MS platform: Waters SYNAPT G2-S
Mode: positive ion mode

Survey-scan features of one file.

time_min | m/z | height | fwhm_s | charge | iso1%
0.64 | 271.083 | 3.6e3 | 5 | - | -
0.66 | 230.118 | 1.6e4 | 4 | - | -
0.66 | 269.081 | 1.1e4 | 3 | - | -
0.66 | 112.076 | 5.9e3 | 3 | - | -
0.66 | 176.107 | 5.0e3 | 6 | - | -
0.66 | 173.133 | 4.1e3 | 4 | - | -
0.66 | 193.134 | 4.1e3 | 3 | - | -
0.66 | 269.129 | 3.6e3 | 4 | - | -
0.66 | 249.147 | 3.3e3 | 5 | - | -
0.68 | 271.060 | 1.8e5 | 4 | - | -
0.68 | 191.118 | 9.0e4 | 3 | - | -
0.68 | 257.081 | 4.4e4 | 6 | 1 | 13
0.68 | 164.071 | 1.9e4 | 4 | - | -
0.68 | 173.107 | 1.2e4 | 4 | - | -
0.68 | 176.071 | 8.4e3 | 4 | - | -
0.68 | 227.118 | 7.4e3 | 3 | - | -
0.68 | 287.054 | 6.7e3 | 4 | - | -
0.68 | 198.058 | 5.8e3 | 4 | - | -
0.68 | 167.118 | 5.8e3 | 3 | - | -
0.68 | 301.070 | 5.7e3 | 5 | - | -
0.68 | 193.050 | 4.0e3 | 4 | - | -
0.68 | 160.077 | 3.9e3 | 6 | - | -
0.68 | 449.252 | 3.8e3 | 3 | - | -
0.68 | 299.091 | 3.6e3 | 7 | - | -
0.68 | 165.055 | 3.3e3 | 4 | - | -
0.68 | 267.157 | 3.3e3 | 4 | - | -
0.68 | 163.039 | 3.0e3 | 4 | - | -
0.68 | 265.141 | 2.9e3 | 6 | - | -
0.68 | 201.102 | 2.9e3 | 4 | - | -
0.69 | 174.091 | 2.5e4 | 3 | - | -
0.69 | 122.060 | 1.9e4 | 4 | - | -
0.69 | 331.081 | 1.3e4 | 4 | - | -
0.69 | 246.112 | 1.0e4 | 4 | - | -
0.69 | 187.123 | 6.4e3 | 5 | - | -
0.69 | 369.027 | 5.1e3 | 6 | - | -
0.69 | 228.102 | 5.1e3 | 3 | - | -
0.69 | 180.102 | 3.9e3 | 4 | - | -
0.69 | 196.133 | 3.8e3 | 4 | - | -
0.69 | 250.144 | 3.4e3 | 3 | - | -
0.69 | 211.144 | 3.1e3 | 4 | - | -
0.69 | 149.107 | 3.0e3 | 4 | - | -
0.71 | 255.065 | 7.5e5 | 3 | 1 | 13
0.71 | 134.060 | 2.4e5 | 4 | - | -
0.71 | 351.017 | 3.1e4 | 5 | 1 | 15
0.71 | 106.065 | 1.8e4 | 4 | - | -
0.71 | 177.102 | 1.0e4 | 4 | - | -
0.71 | 110.060 | 9.6e3 | 7 | - | -
0.71 | 199.075 | 3.8e3 | 9 | - | -
0.71 | 227.070 | 3.4e3 | 9 | - | -
0.71 | 116.051 | 3.1e3 | 7 | - | -
0.73 | 409.022 | 2.1e4 | 2 | - | -
0.73 | 337.037 | 1.7e4 | 6 | - | -
0.73 | 315.086 | 1.4e4 | 4 | - | -
0.73 | 353.032 | 9.5e3 | 7 | - | -
0.73 | 140.071 | 8.5e3 | 3 | - | -
0.73 | 329.065 | 7.4e3 | 3 | - | -
0.73 | 166.086 | 7.0e3 | 4 | - | -
0.73 | 241.086 | 4.1e3 | 3 | - | -
0.73 | 165.102 | 4.0e3 | 8 | - | -
0.73 | 124.076 | 3.6e3 | 5 | - | -
0.73 | 284.331 | 3.6e3 | 4 | - | -
0.73 | 139.086 | 3.2e3 | 6 | - | -
0.75 | 285.076 | 3.1e5 | 4 | 1 | 14
0.75 | 209.128 | 3.3e4 | 4 | - | -
0.75 | 234.123 | 6.2e3 | 5 | - | -
0.75 | 270.051 | 5.7e3 | 3 | - | -
0.76 | 122.060 | 1.3e5 | 3 | - | -
0.76 | 202.017 | 1.0e5 | 4 | - | -
0.76 | 335.022 | 4.0e4 | 4 | - | -
0.76 | 301.070 | 2.5e4 | 4 | - | -
0.76 | 144.102 | 1.9e4 | 3 | - | -
0.76 | 203.118 | 1.4e4 | 3 | - | -
0.76 | 196.097 | 5.8e3 | 5 | - | -
0.76 | 190.086 | 5.6e3 | 8 | - | -
0.76 | 151.123 | 4.0e3 | 5 | - | -
0.76 | 152.070 | 3.9e3 | 7 | - | -
0.76 | 162.092 | 3.8e3 | 5 | - | -
0.76 | 246.077 | 3.7e3 | 3 | - | -
0.76 | 100.076 | 3.6e3 | 4 | - | -
0.76 | 123.092 | 3.3e3 | 4 | - | -
0.76 | 227.140 | 3.1e3 | 5 | - | -
0.76 | 149.060 | 3.0e3 | 5 | - | -
0.76 | 206.082 | 3.0e3 | 4 | - | -
0.78 | 346.168 | 2.8e4 | 4 | - | -
0.78 | 298.097 | 2.8e4 | 3 | - | -
0.78 | 162.055 | 2.7e4 | 6 | - | -
0.78 | 168.113 | 1.9e4 | 3 | - | -
0.78 | 136.062 | 1.8e4 | 3 | - | -
0.78 | 166.050 | 1.4e4 | 4 | - | -
0.78 | 365.157 | 1.3e4 | 3 | - | -
0.78 | 245.078 | 1.3e4 | 4 | - | -
0.78 | 283.175 | 1.1e4 | 5 | - | -
0.78 | 219.138 | 1.1e4 | 4 | - | -
0.78 | 237.124 | 1.0e4 | 4 | - | -
0.78 | 349.183 | 9.8e3 | 3 | - | -
0.78 | 409.183 | 9.6e3 | 3 | - | -
0.78 | 151.112 | 8.4e3 | 3 | - | -
0.78 | 126.022 | 7.9e3 | 5 | - | -
0.78 | 305.156 | 7.6e3 | 3 | - | -
0.78 | 174.091 | 7.6e3 | 4 | - | -
0.78 | 237.149 | 7.4e3 | 3 | - | -
0.78 | 169.134 | 6.5e3 | 4 | - | -
0.78 | 108.044 | 6.1e3 | 24 | - | -
0.78 | 321.131 | 5.8e3 | 5 | - | -
0.78 | 348.183 | 5.8e3 | 5 | - | -
0.78 | 154.097 | 5.8e3 | 3 | - | -
0.78 | 180.113 | 5.3e3 | 3 | - | -
0.78 | 211.108 | 5.2e3 | 4 | - | -
0.78 | 191.107 | 5.2e3 | 3 | - | -
0.78 | 235.109 | 4.8e3 | 3 | - | -
0.78 | 184.108 | 4.7e3 | 3 | - | -
0.78 | 197.129 | 4.4e3 | 6 | - | -
0.78 | 177.127 | 4.4e3 | 4 | - | -
0.78 | 235.132 | 4.4e3 | 6 | - | -
0.78 | 229.133 | 4.2e3 | 4 | - | -
0.78 | 149.096 | 4.1e3 | 6 | - | -
0.78 | 146.060 | 3.9e3 | 8 | - | -
0.78 | 153.054 | 3.9e3 | 4 | - | -
0.78 | 205.122 | 3.9e3 | 5 | - | -
0.78 | 137.096 | 3.8e3 | 5 | - | -
0.78 | 179.107 | 3.8e3 | 4 | - | -
0.78 | 178.087 | 3.7e3 | 4 | - | -
0.78 | 137.107 | 3.6e3 | 7 | - | -
0.78 | 297.138 | 3.6e3 | 5 | - | -
0.78 | 137.060 | 3.6e3 | 5 | - | -
0.78 | 135.081 | 3.6e3 | 5 | - | -
0.78 | 191.082 | 3.5e3 | 6 | - | -
0.78 | 145.102 | 3.5e3 | 4 | - | -
0.78 | 220.064 | 3.5e3 | 3 | - | -
0.78 | 191.143 | 3.4e3 | 4 | - | -
0.78 | 242.175 | 3.4e3 | 4 | - | -
0.78 | 264.125 | 3.3e3 | 6 | - | -
0.78 | 168.079 | 3.2e3 | 4 | - | -
0.78 | 147.117 | 3.1e3 | 6 | - | -
0.78 | 219.112 | 3.1e3 | 4 | - | -
0.78 | 182.081 | 3.1e3 | 4 | - | -
0.78 | 165.127 | 3.0e3 | 6 | - | -
0.78 | 276.125 | 2.9e3 | 5 | - | -
0.78 | 189.102 | 2.9e3 | 7 | - | -
0.78 | 292.156 | 2.9e3 | 5 | - | -
0.78 | 123.117 | 2.8e3 | 7 | - | -
0.80 | 127.039 | 3.9e4 | 5 | 1 | 7
0.80 | 234.149 | 2.2e4 | 5 | - | -
0.80 | 411.183 | 2.1e4 | 4 | - | -
0.80 | 215.085 | 1.5e4 | 7 | - | -
0.80 | 266.138 | 1.2e4 | 5 | - | -
0.80 | 279.083 | 7.3e3 | 4 | - | -
0.80 | 356.243 | 5.4e3 | 4 | - | -
0.80 | 167.082 | 4.7e3 | 6 | - | -
0.80 | 313.070 | 4.4e3 | 3 | - | -
0.80 | 226.144 | 4.4e3 | 4 | - | -
0.80 | 238.144 | 4.2e3 | 5 | - | -
0.80 | 376.221 | 4.1e3 | 5 | - | -
0.80 | 265.155 | 3.9e3 | 7 | - | -
0.80 | 163.112 | 3.6e3 | 6 | - | -
0.80 | 189.127 | 3.4e3 | 5 | - | -
0.80 | 231.140 | 3.2e3 | 5 | - | -
0.80 | 358.258 | 3.1e3 | 4 | - | -
0.80 | 207.138 | 2.9e3 | 6 | - | -
0.81 | 140.082 | 1.2e4 | 27 | - | -
0.81 | 245.095 | 1.0e4 | 5 | - | -
0.81 | 398.253 | 7.5e3 | 6 | - | -
0.81 | 245.186 | 6.7e3 | 4 | - | -
0.81 | 252.159 | 5.7e3 | 7 | 1 | 20
0.81 | 239.139 | 5.7e3 | 6 | - | -
0.81 | 256.154 | 5.6e3 | 8 | - | -
0.81 | 330.227 | 5.5e3 | 4 | - | -
0.81 | 287.091 | 5.3e3 | 4 | - | -
0.81 | 344.243 | 5.2e3 | 4 | - | -
0.81 | 278.136 | 4.5e3 | 5 | - | -
0.81 | 412.141 | 4.3e3 | 4 | - | -
0.81 | 251.089 | 3.8e3 | 7 | - | -
0.81 | 223.144 | 3.6e3 | 7 | - | -
0.81 | 166.123 | 3.6e3 | 10 | - | -
0.81 | 168.066 | 3.3e3 | 25 | - | -
0.81 | 134.096 | 3.3e3 | 7 | - | -
0.81 | 427.172 | 3.0e3 | 4 | - | -
0.84 | 153.066 | 2.8e4 | 21 | 1 | 8
0.84 | 310.163 | 2.5e4 | 5 | 1 | 16
0.84 | 270.170 | 9.8e3 | 6 | - | -
0.84 | 326.136 | 8.6e3 | 4 | 1 | 22
0.84 | 288.180 | 2.9e3 | 5 | - | -
0.86 | 154.050 | 1.3e4 | 21 | 1 | 9
0.86 | 188.074 | 6.0e3 | 6 | - | -
0.88 | 211.119 | 8.7e3 | 34 | 1 | 15
0.88 | 264.121 | 4.8e3 | 7 | - | -
0.88 | 242.139 | 4.3e3 | 10 | 1 | 21
0.93 | 374.253 | 8.5e3 | 18 | 1 | 21
0.93 | 131.049 | 6.3e3 | 15 | 1 | 10
0.93 | 103.054 | 4.6e3 | 15 | 1 | 12
0.93 | 308.147 | 3.1e3 | 21 | - | -
1.03 | 758.220 | 5.2e3 | 13 | - | -
1.03 | 686.201 | 3.3e3 | 11 | 1 | 33
1.05 | 136.039 | 6.3e4 | 22 | 1 | 8
1.05 | 684.202 | 5.9e3 | 14 | - | -
1.05 | 181.097 | 4.6e3 | 16 | - | -
1.05 | 610.183 | 3.6e3 | 12 | 1 | 62
1.07 | 297.144 | 3.0e3 | 18 | - | -
1.08 | 136.062 | 4.3e3 | 12 | - | -
1.08 | 298.096 | 3.8e3 | 8 | - | -
